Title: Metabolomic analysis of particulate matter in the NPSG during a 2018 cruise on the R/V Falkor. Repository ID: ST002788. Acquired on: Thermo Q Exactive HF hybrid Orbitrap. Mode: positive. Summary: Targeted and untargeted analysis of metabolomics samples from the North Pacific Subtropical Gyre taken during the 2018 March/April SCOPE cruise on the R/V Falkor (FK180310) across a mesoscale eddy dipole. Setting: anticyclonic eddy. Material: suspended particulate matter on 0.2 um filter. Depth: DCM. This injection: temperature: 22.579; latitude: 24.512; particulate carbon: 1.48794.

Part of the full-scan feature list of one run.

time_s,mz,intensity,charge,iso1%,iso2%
6,76.040,1.8e5,-,-,-
6,95.019,6.0e4,-,-,-
6,101.035,5.9e4,-,-,-
6,102.055,5.8e4,-,-,-
6,79.022,5.4e4,-,-,-
6,118.050,4.9e4,-,-,-
6,96.045,4.0e4,-,-,-
7,69.045,2.0e5,-,-,-
8,100.113,1.5e5,-,-,-
8,123.092,1.4e5,-,-,-
9,294.191,2.1e5,-,-,-
9,226.905,2.1e5,-,-,-
9,146.926,2.0e5,-,-,-
9,267.121,2.0e5,-,-,-
9,184.889,1.8e5,-,-,-
9,294.874,1.6e5,-,-,-
9,438.833,1.6e5,-,-,-
9,390.249,1.5e5,-,-,-
9,128.576,1.4e5,-,-,-
9,129.333,1.4e5,-,-,-
9,420.259,1.4e5,-,-,-
9,224.882,1.4e5,-,-,-
9,404.264,1.3e5,-,-,-
10,164.921,1.7e5,-,-,-
10,80.948,1.6e5,-,-,-
10,327.142,1.4e5,-,-,-
10,310.877,9.9e4,-,-,-
10,90.092,8.6e4,-,-,-
10,239.089,8.1e4,-,-,-
10,313.126,7.9e4,-,-,-
12,266.223,8.7e4,-,-,-
12,179.143,6.0e4,-,-,-
12,245.138,5.9e4,-,-,-
13,187.097,7.3e4,-,-,-
13,106.066,5.9e4,-,-,-
14,136.112,1.5e5,-,-,-
14,334.944,1.3e5,-,-,-
14,406.244,1.2e5,-,-,-
14,202.922,1.1e5,-,-,-
14,171.065,8.6e4,-,-,-
14,336.238,7.1e4,-,-,-
14,288.217,6.3e4,-,-,-
14,225.149,6.1e4,-,-,-
14,318.028,6.1e4,-,-,-
14,410.275,5.9e4,-,-,-
14,231.061,5.5e4,-,-,-
14,258.170,7.8e4,-,-,-
14,268.893,7.6e4,-,-,-
16,346.222,2.2e5,-,-,-
16,316.212,1.9e5,-,-,-
16,105.043,1.6e5,-,-,-
16,330.191,8.5e4,-,-,-
16,106.972,7.9e4,-,-,-
16,191.029,7.6e4,-,-,-
16,438.270,7.1e4,-,-,-
16,330.228,7.1e4,-,-,-
16,404.228,6.6e4,-,-,-
16,427.231,6.4e4,-,-,-
16,764.740,6.4e4,-,-,-
16,118.123,5.5e4,-,-,-
17,369.189,1.2e5,-,-,-
17,104.009,1.1e5,-,-,-
17,112.084,6.1e4,-,-,-
18,136.076,1.9e5,-,-,-
18,335.978,7.9e4,-,-,-
18,300.181,7.7e4,-,-,-
18,332.243,7.2e4,-,-,-
18,122.060,6.3e4,-,-,-
18,95.044,5.8e4,-,-,-
18,365.236,5.7e4,-,-,-
18,339.179,5.3e4,-,-,-
18,102.034,5.0e4,-,-,-
19,358.880,1.6e5,-,-,-
19,302.196,1.5e5,-,-,-
19,374.254,7.7e4,-,-,-
19,363.221,6.4e4,-,-,-
22,120.941,5.3e4,-,-,-
23,385.221,4.8e4,-,-,-
24,82.946,5.5e4,-,-,-
25,84.056,7.3e4,-,-,-
25,246.134,6.0e4,-,-,-
25,207.138,5.1e4,-,-,-
25,448.254,4.6e4,-,-,-
28,330.228,6.3e4,-,-,-
28,85.065,6.1e4,-,-,-
28,403.886,6.1e4,-,-,-
28,365.236,5.5e4,-,-,-
28,95.044,5.4e4,-,-,-
30,205.045,6.8e4,-,-,-
30,315.180,6.2e4,-,-,-
30,187.144,5.9e4,-,-,-
30,119.069,4.9e4,-,-,-
30,96.089,4.8e4,-,-,-
30,350.254,4.2e4,-,-,-
31,280.176,6.3e4,-,-,-
31,231.061,4.9e4,-,-,-
32,149.117,1.2e5,-,-,-
32,157.170,5.8e4,-,-,-
33,294.952,2.2e5,-,-,-
33,353.158,5.8e4,-,-,-
33,138.055,5.3e4,-,-,-
33,446.275,4.5e4,-,-,-
34,202.108,5.4e4,-,-,-
35,268.155,5.1e4,-,-,-
35,295.190,6.3e4,-,-,-
37,319.194,5.5e4,-,-,-
38,186.912,5.9e4,-,-,-
39,188.942,6.7e4,-,-,-
39,337.205,6.6e4,-,-,-
39,318.028,6.0e4,-,-,-
39,434.239,5.5e4,-,-,-
39,136.087,5.1e4,-,-,-
40,150.091,1.3e5,-,-,-
40,381.189,6.2e4,-,-,-
40,149.014,5.9e4,-,-,-
40,261.121,5.0e4,-,-,-
41,388.233,6.6e4,-,-,-
41,187.945,5.0e4,-,-,-
41,335.189,4.8e4,-,-,-
41,244.191,4.3e4,-,-,-
42,106.972,6.7e4,-,-,-
42,275.149,4.6e4,-,-,-
43,95.044,6.7e4,-,-,-
43,60.064,5.8e4,-,-,-
45,141.055,5.3e4,-,-,-
45,376.197,5.6e4,-,-,-
45,359.168,5.4e4,-,-,-
45,448.254,5.4e4,-,-,-
45,137.107,5.4e4,-,-,-
45,71.050,4.1e4,-,-,-
45,321.210,4.0e4,-,-,-
46,464.286,5.8e4,-,-,-
46,397.184,5.8e4,-,-,-
46,143.070,5.7e4,-,-,-
46,138.055,5.3e4,-,-,-
46,167.118,5.2e4,-,-,-
46,350.254,4.2e4,-,-,-
46,334.874,4.2e4,-,-,-
46,478.301,4.1e4,-,-,-
47,410.275,5.2e4,-,-,-
48,149.133,5.7e4,-,-,-
48,140.107,5.0e4,-,-,-
49,278.196,6.1e4,-,-,-
49,102.128,5.0e4,-,-,-
49,319.194,4.2e4,-,-,-
50,398.994,7.1e4,-,-,-
50,381.189,7.0e4,-,-,-
50,102.034,6.7e4,-,-,-
51,323.147,7.3e4,-,-,-
51,222.149,6.1e4,-,-,-
51,339.179,6.0e4,-,-,-
51,415.194,5.0e4,-,-,-
51,84.056,5.0e4,-,-,-
51,322.222,4.9e4,-,-,-
51,244.191,4.9e4,-,-,-
51,83.050,4.5e4,-,-,-
51,295.191,4.5e4,-,-,-
51,136.087,4.3e4,-,-,-
53,167.154,5.5e4,-,-,-
53,381.230,4.8e4,-,-,-
54,427.231,5.5e4,-,-,-
55,118.123,4.5e4,-,-,-
57,119.090,5.1e4,-,-,-
58,425.215,4.9e4,-,-,-
58,184.105,4.9e4,-,-,-
58,230.175,4.7e4,-,-,-
58,198.113,4.4e4,-,-,-
58,353.195,4.3e4,-,-,-
59,313.996,1.3e5,-,-,-
59,117.103,5.1e4,-,-,-
59,221.117,4.8e4,-,-,-
59,205.122,4.1e4,-,-,-
60,367.094,1.3e5,-,-,-
60,295.115,5.6e4,-,-,-
60,240.123,5.1e4,-,-,-
60,406.280,4.3e4,-,-,-
60,396.223,3.9e4,-,-,-
61,187.144,5.3e4,-,-,-
61,381.231,5.1e4,-,-,-
61,162.929,4.9e4,-,-,-
61,256.155,4.6e4,-,-,-
62,376.197,5.7e4,-,-,-
62,221.154,5.4e4,-,-,-
62,111.067,4.5e4,-,-,-
63,167.118,5.3e4,-,-,-
63,317.159,5.2e4,-,-,-
63,157.170,4.8e4,-,-,-
63,137.133,4.3e4,-,-,-
64,336.326,5.4e4,-,-,-
64,288.217,5.2e4,-,-,-
64,172.116,4.9e4,-,-,-
64,140.079,4.7e4,-,-,-
64,331.175,4.5e4,-,-,-
64,119.069,4.4e4,-,-,-
65,120.973,2.0e5,-,-,-
65,183.113,5.8e4,-,-,-
65,137.107,5.1e4,-,-,-
65,448.254,4.9e4,-,-,-
65,358.222,4.7e4,-,-,-
65,160.097,4.5e4,-,-,-
